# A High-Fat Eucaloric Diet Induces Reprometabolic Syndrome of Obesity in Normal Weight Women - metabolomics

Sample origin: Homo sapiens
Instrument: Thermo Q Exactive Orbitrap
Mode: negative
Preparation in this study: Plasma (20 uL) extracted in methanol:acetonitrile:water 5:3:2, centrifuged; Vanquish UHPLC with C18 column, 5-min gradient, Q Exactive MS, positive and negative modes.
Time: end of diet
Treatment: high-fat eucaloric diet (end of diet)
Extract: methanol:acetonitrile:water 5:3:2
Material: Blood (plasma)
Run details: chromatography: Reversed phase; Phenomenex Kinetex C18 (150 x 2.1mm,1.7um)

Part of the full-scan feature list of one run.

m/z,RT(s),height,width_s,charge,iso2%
123.038,173,5.6e4,7,-,-
199.170,173,4.9e4,2,-,-
253.217,173,3.6e5,3,-,-
163.098,173,7.6e4,10,-,-
102.008,173,6.9e4,3,-,-
116.934,173,6.4e4,5,-,-
139.069,173,5.2e4,7,-,-
593.374,174,2.3e5,20,1,-
447.349,174,1.9e5,9,1,-
779.571,174,9.0e4,6,-,-
785.670,174,8.6e4,16,-,-
669.300,174,7.1e4,4,-,-
293.180,174,4.9e4,3,-,-
597.369,174,2.7e5,15,-,-
329.288,174,2.7e5,8,-,-
834.530,174,2.1e5,16,-,-
473.385,174,1.7e5,15,-,-
540.436,174,1.5e5,1,-,-
115.919,174,1.2e5,27,-,-
898.492,174,1.0e5,19,-,-
587.340,174,1.0e5,10,-,-
890.466,174,1.0e5,11,-,-
97.328,174,8.8e4,42,-,-
657.336,174,8.4e4,12,-,-
876.577,174,7.4e4,5,-,-
117.931,174,7.3e4,3,-,-
171.102,174,7.0e4,4,-,-
701.539,174,6.2e4,5,-,-
93.824,174,5.2e4,3,-,-
116.923,175,3.0e5,7,-,-
203.105,175,7.5e4,12,-,-
778.564,175,1.2e5,17,-,-
387.294,175,7.3e4,4,-,-
93.399,175,6.1e4,5,-,-
139.050,176,2.2e5,8,-,-
118.003,176,2.0e5,3,-,-
185.046,176,1.2e5,6,-,-
129.045,176,1.1e5,6,-,-
189.041,176,1.1e5,10,-,-
72.992,176,1.1e5,8,-,-
149.054,176,1.0e5,7,-,-
185.027,176,9.2e4,2,-,-
341.270,176,9.1e4,2,-,-
136.014,176,9.0e4,9,-,-
227.069,176,8.9e4,3,-,-
186.041,176,8.7e4,3,-,-
244.084,176,8.2e4,12,-,-
265.121,176,8.1e4,4,-,-
208.062,176,8.1e4,2,-,-
168.077,176,8.0e4,10,-,-
108.032,176,7.9e4,5,-,-
172.051,176,7.8e4,3,-,-
135.038,176,7.6e4,12,-,-
153.030,176,6.4e4,4,-,-
125.071,176,6.3e4,2,-,-
148.087,176,6.1e4,4,-,-
281.127,176,5.8e4,2,-,-
617.483,176,9.9e4,12,-,-
403.325,176,1.7e5,16,-,-
375.269,176,1.3e5,35,-,-
702.598,176,1.2e5,10,-,-
535.411,176,8.7e4,4,-,-
292.132,176,8.5e4,2,-,-
139.061,176,8.2e4,2,-,-
206.076,176,6.5e4,3,-,-
162.086,176,6.2e4,3,-,-
101.023,176,5.7e4,2,-,-
116.923,177,4.3e5,9,-,-
389.336,177,2.2e5,40,-,-
726.545,177,1.0e5,24,-,-
451.326,177,9.7e4,6,-,-
551.363,177,8.7e4,14,-,-
392.320,177,7.3e4,7,-,-
87.951,177,6.8e4,6,-,-
392.309,177,2.5e5,35,-,-
861.550,177,7.9e4,4,-,-
299.259,177,6.9e4,4,-,-
157.122,177,2.6e5,7,-,-
743.544,177,1.7e5,31,-,-
362.286,177,1.4e5,8,-,-
724.530,177,7.5e4,7,-,-
414.305,177,7.3e4,4,-,-
242.176,178,3.2e5,3,-,-
411.348,178,7.1e4,2,-,-
776.560,178,4.6e5,27,1,-
794.572,178,1.7e5,11,1,-
282.111,178,1.2e5,5,-,-
230.068,178,1.1e5,5,-,-
117.931,178,1.1e5,5,-,-
236.094,178,9.7e4,2,-,-
751.548,178,3.8e5,16,1,-
539.432,178,3.6e5,2,1,-
611.330,178,2.3e5,41,1,-
663.507,178,1.8e5,2,-,-
87.839,178,1.4e5,2,-,-
71.012,178,1.3e5,11,-,-
591.464,178,9.1e4,3,-,-
395.151,178,8.8e4,2,-,-
293.180,178,7.7e4,2,-,-
417.341,179,3.8e5,5,1,-
